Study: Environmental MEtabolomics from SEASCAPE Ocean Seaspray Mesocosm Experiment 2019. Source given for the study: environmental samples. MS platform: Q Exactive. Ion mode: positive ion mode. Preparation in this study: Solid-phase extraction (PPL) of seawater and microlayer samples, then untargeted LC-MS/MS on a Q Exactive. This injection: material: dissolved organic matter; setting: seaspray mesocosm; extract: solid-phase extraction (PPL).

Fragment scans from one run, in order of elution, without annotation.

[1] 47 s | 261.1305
mz = np.array([261.1306, 261.1595])
int = np.array([100, 3])

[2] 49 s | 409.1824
mz = np.array([305.1567, 349.1776, 350.1867, 351.1871, 409.1823])
int = np.array([2, 2, 12, 2, 100])

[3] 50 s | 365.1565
mz = np.array([164.9199, 301.1251, 305.1566, 306.1594, 306.8513, 332.1861, 333.1511, 347.1666, 365.1567])
int = np.array([8, 20, 3, 10, 3, 3, 28, 25, 100])

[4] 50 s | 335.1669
mz = np.array([303.1411, 335.1673])
int = np.array([100, 30])

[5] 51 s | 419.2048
mz = np.array([331.1728, 375.1786, 419.2053])
int = np.array([1, 2, 100])

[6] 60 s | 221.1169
mz = np.array([63.0776, 68.9061, 69.9514, 74.8944, 118.0339, 119.0853, 119.0923, 121.0643, 124.9533, 133.0644, 133.1008, 136.0451, 137.0597, 147.0800, 147.1160, 149.0228, 151.0747, 157.1014, 161.0593, 161.0960, 161.1319, 163.0387, 165.0544, 175.0751, 175.1111, 179.1063, 193.1217, 193.1591, 197.9919, 203.1057, 206.1080, 216.0018, 221.1152])
int = np.array([2, 2, 2, 2, 2, 3, 2, 4, 2, 4, 4, 4, 15, 5, 5, 5, 4, 2, 4, 13, 4, 4, 89, 2, 13, 94, 11, 3, 3, 19, 3, 5, 100])

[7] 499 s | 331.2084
mz = np.array([229.1824, 331.2091])
int = np.array([1, 100])

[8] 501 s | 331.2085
mz = np.array([229.1823, 331.2089])
int = np.array([1, 100])

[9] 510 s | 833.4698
mz = np.array([833.4692])
int = np.array([100])

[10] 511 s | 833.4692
mz = np.array([833.4697])
int = np.array([100])

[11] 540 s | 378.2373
mz = np.array([137.0955, 149.0223, 159.0797, 187.1100, 193.0501, 213.0892, 215.1049, 217.1207, 225.1273, 227.1041, 227.1408, 229.1201, 231.0990, 241.1207, 243.1362, 245.1152, 255.1346, 269.1154, 269.1527, 273.1463, 279.1360, 283.1311, 287.1630, 291.1321, 297.1095, 297.1471, 301.1419, 315.1220, 315.1559, 317.2381, 333.1688, 335.2512, 343.1520, 361.1255, 361.1619, 378.2369])
int = np.array([7, 8, 8, 9, 16, 7, 9, 7, 7, 9, 7, 8, 7, 11, 7, 9, 11, 8, 11, 10, 8, 8, 8, 9, 7, 10, 8, 7, 14, 8, 14, 8, 10, 10, 15, 100])

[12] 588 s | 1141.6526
mz = np.array([61.0069, 67.0980, 68.0378, 83.0645, 137.9825, 182.8444, 258.8062, 295.0191, 302.0661, 334.7556, 348.9632, 406.7088, 504.0245, 544.1539, 553.5636, 630.9496, 732.1110, 835.7818, 929.1010, 1010.2510, 1141.6512])
int = np.array([6, 6, 5, 7, 6, 6, 6, 6, 6, 6, 7, 6, 6, 6, 7, 7, 6, 7, 6, 6, 100])

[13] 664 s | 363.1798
mz = np.array([107.0847, 109.0637, 119.0846, 145.0998, 147.1153, 149.0954, 151.0749, 157.0997, 159.0796, 159.1163, 161.0951, 171.1161, 173.0955, 175.1105, 199.1111, 201.0905, 203.1060, 215.1421, 225.1273, 229.1216, 243.1364, 245.1158, 253.1568, 257.1526, 261.1486, 271.1312, 271.1680, 281.1523, 285.1467, 299.1646, 301.1796, 303.1575, 317.1759, 327.1581, 345.1686, 363.1757])
int = np.array([9, 9, 9, 10, 9, 9, 9, 11, 10, 13, 15, 11, 12, 10, 13, 9, 11, 13, 12, 13, 15, 9, 10, 15, 10, 14, 14, 13, 17, 27, 11, 20, 19, 13, 27, 100])

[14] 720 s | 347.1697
mz = np.array([95.0851, 131.0859, 135.0804, 143.0859, 147.0808, 149.0958, 159.1166, 161.0960, 171.1167, 173.0959, 173.1318, 175.1114, 187.1125, 189.0903, 194.0455, 199.1119, 203.1070, 211.1491, 227.1432, 229.1220, 241.1220, 245.1169, 255.1379, 255.1744, 259.1327, 259.1707, 269.1533, 273.1497, 273.1848, 283.1702, 287.0785, 287.1303, 287.1648, 301.1802, 311.1631, 329.1701])
int = np.array([33, 41, 33, 33, 32, 34, 33, 34, 32, 34, 34, 34, 45, 34, 40, 37, 39, 40, 37, 36, 35, 34, 36, 49, 34, 45, 53, 46, 60, 100, 48, 49, 52, 77, 38, 86])

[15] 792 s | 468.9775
mz = np.array([169.0132, 174.0676, 175.0754, 186.0158, 187.0242, 208.0365, 209.0441, 233.0453, 296.0668, 300.9720, 324.0626, 325.0717, 326.9516, 327.0477, 341.0665, 342.0737, 468.9779])
int = np.array([21, 53, 16, 10, 1, 1, 2, 1, 1, 4, 3, 2, 5, 2, 2, 2, 100])

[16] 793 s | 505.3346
mz = np.array([504.3226, 505.3346])
int = np.array([24, 100])

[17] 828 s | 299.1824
mz = np.array([157.0998, 197.1306, 211.1101, 225.1252, 239.1412, 253.1559, 271.1683, 281.1508, 299.1826])
int = np.array([1, 1, 1, 1, 1, 1, 1, 1, 100])

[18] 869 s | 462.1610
mz = np.array([171.0471, 250.0744, 252.0536, 268.9781, 284.0253, 285.0091, 286.9889, 292.0304, 303.0198, 304.9989, 305.0323, 308.0617, 309.0621, 326.0719, 328.0844, 345.0093, 361.0402, 370.1321, 386.0726, 402.1035, 403.1052, 444.1503])
int = np.array([4, 3, 2, 15, 12, 22, 7, 11, 12, 3, 3, 100, 6, 4, 6, 13, 7, 3, 3, 34, 3, 23])

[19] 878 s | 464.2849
mz = np.array([59.9144, 102.0157, 105.0277, 107.0207, 112.1116, 117.0407, 118.0696, 122.9793, 252.9989, 270.9760, 279.2389, 286.0232, 287.0059, 288.9863, 294.0276, 309.0615, 310.0592, 347.0111, 363.0397, 404.1019, 446.1478])
int = np.array([4, 4, 4, 4, 10, 4, 4, 4, 4, 9, 4, 13, 8, 7, 11, 17, 100, 4, 8, 36, 17])

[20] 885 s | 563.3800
mz = np.array([292.0305, 344.0239, 386.0715, 563.3753])
int = np.array([2, 1, 2, 100])

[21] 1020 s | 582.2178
mz = np.array([153.0697, 171.0468, 195.0837, 267.9937, 268.9777, 292.0304, 310.0408, 328.0845, 344.0251, 345.0089, 346.0077, 362.0364, 370.0408, 386.0721, 387.0739, 421.0391, 423.0194, 428.1186, 441.0307, 480.1136, 522.1597, 564.2064])
int = np.array([3, 8, 2, 3, 2, 69, 5, 3, 22, 22, 2, 3, 6, 100, 4, 2, 3, 6, 2, 11, 3, 4])

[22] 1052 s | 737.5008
mz = np.array([353.1700, 737.5014])
int = np.array([1, 100])

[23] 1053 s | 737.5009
mz = np.array([737.5013])
int = np.array([100])

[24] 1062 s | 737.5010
mz = np.array([737.5016])
int = np.array([100])

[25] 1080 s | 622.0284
mz = np.array([125.9915, 204.9738, 245.9366, 247.9325, 248.9802, 269.9370, 274.9323, 287.9477, 289.9434, 290.0059, 290.9270, 291.9390, 292.9206, 309.9516, 311.9478, 329.9580, 331.9539, 333.9496, 349.9642, 351.9601, 352.9427, 353.9558, 373.9647, 391.9749, 393.9705, 395.9665, 413.9768, 415.9726, 455.9874, 457.9832, 475.9935, 477.9893, 540.0059, 541.0085, 558.0161, 622.0290])
int = np.array([15, 11, 9, 8, 8, 14, 8, 14, 22, 7, 16, 12, 8, 9, 10, 13, 41, 13, 8, 28, 9, 12, 13, 8, 59, 10, 33, 28, 41, 12, 40, 60, 94, 11, 27, 100])

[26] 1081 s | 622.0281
mz = np.array([125.9914, 204.9738, 245.9373, 247.9330, 248.9801, 269.9370, 274.9326, 287.9478, 289.9434, 290.9267, 291.9389, 292.9209, 309.9519, 311.9476, 329.9585, 331.9539, 333.9497, 349.9644, 351.9600, 352.9427, 353.9560, 371.9682, 373.9639, 393.9706, 395.9661, 413.9768, 415.9723, 455.9873, 457.9832, 475.9936, 477.9890, 478.9886, 540.0059, 541.0082, 558.0163, 622.0287])
int = np.array([15, 10, 8, 7, 9, 13, 7, 13, 23, 14, 11, 9, 9, 11, 13, 42, 12, 8, 28, 9, 12, 7, 14, 61, 11, 30, 27, 39, 14, 40, 62, 7, 100, 13, 28, 99])

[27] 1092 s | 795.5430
mz = np.array([452.7256, 795.5430])
int = np.array([1, 100])

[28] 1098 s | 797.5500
mz = np.array([192.4048, 797.5494])
int = np.array([2, 100])

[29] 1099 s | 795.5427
mz = np.array([795.5426])
int = np.array([100])

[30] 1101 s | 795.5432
mz = np.array([795.5427])
int = np.array([100])

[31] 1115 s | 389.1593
mz = np.array([91.0537, 153.0031, 171.0136, 187.1116, 229.0336, 247.0449, 287.0559, 305.0666, 323.0760])
int = np.array([3, 2, 15, 4, 4, 100, 3, 5, 56])

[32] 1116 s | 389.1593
mz = np.array([153.0032, 171.0138, 229.0340, 247.0450, 287.0540, 305.0656, 323.0763])
int = np.array([2, 14, 5, 100, 3, 5, 52])

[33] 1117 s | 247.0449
mz = np.array([95.0843, 107.0845, 121.0998, 124.0865, 135.0791, 145.0997, 147.1158, 159.1153, 163.1101, 173.0951, 173.1314, 177.0895, 187.1103, 187.1463, 191.1043, 201.1248, 201.1625, 205.1207, 219.1150, 227.0474, 229.1199, 229.1568, 229.1917, 232.0861, 232.1234, 241.0624, 245.0571, 247.0475])
int = np.array([5, 5, 5, 27, 5, 6, 7, 7, 4, 6, 6, 5, 7, 9, 5, 6, 6, 5, 8, 15, 6, 8, 5, 8, 14, 9, 6, 100])

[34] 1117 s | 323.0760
mz = np.array([59.9721, 69.0694, 73.0744, 81.0694, 93.0698, 95.0849, 107.0850, 109.0640, 109.1003, 111.0435, 111.0867, 121.1004, 123.1159, 125.0591, 127.1201, 135.0796, 161.0954, 161.1330, 163.1107, 173.0957, 221.1153, 221.1536, 223.1110, 250.0357, 253.0267, 263.1629, 265.9683, 277.2169, 287.9986])
int = np.array([33, 45, 32, 64, 33, 79, 47, 34, 58, 100, 33, 61, 32, 30, 45, 32, 37, 32, 54, 34, 36, 95, 32, 33, 37, 48, 31, 69, 75])

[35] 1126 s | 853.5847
mz = np.array([853.5844])
int = np.array([100])

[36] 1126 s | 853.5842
mz = np.array([853.5850])
int = np.array([100])

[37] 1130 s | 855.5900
mz = np.array([56.0166, 69.9003, 145.0704, 260.0838, 277.0143, 387.7994, 389.0122, 391.3058, 399.9034, 427.9296, 449.2973, 818.9963, 855.5895])
int = np.array([1, 1, 1, 1, 1, 1, 2, 1, 1, 2, 1, 1, 100])

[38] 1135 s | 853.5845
mz = np.array([853.5845])
int = np.array([100])

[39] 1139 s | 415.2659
mz = np.array([89.0594, 129.0542, 133.0859, 415.2610])
int = np.array([1, 1, 1, 100])

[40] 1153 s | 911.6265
mz = np.array([911.6267])
int = np.array([100])
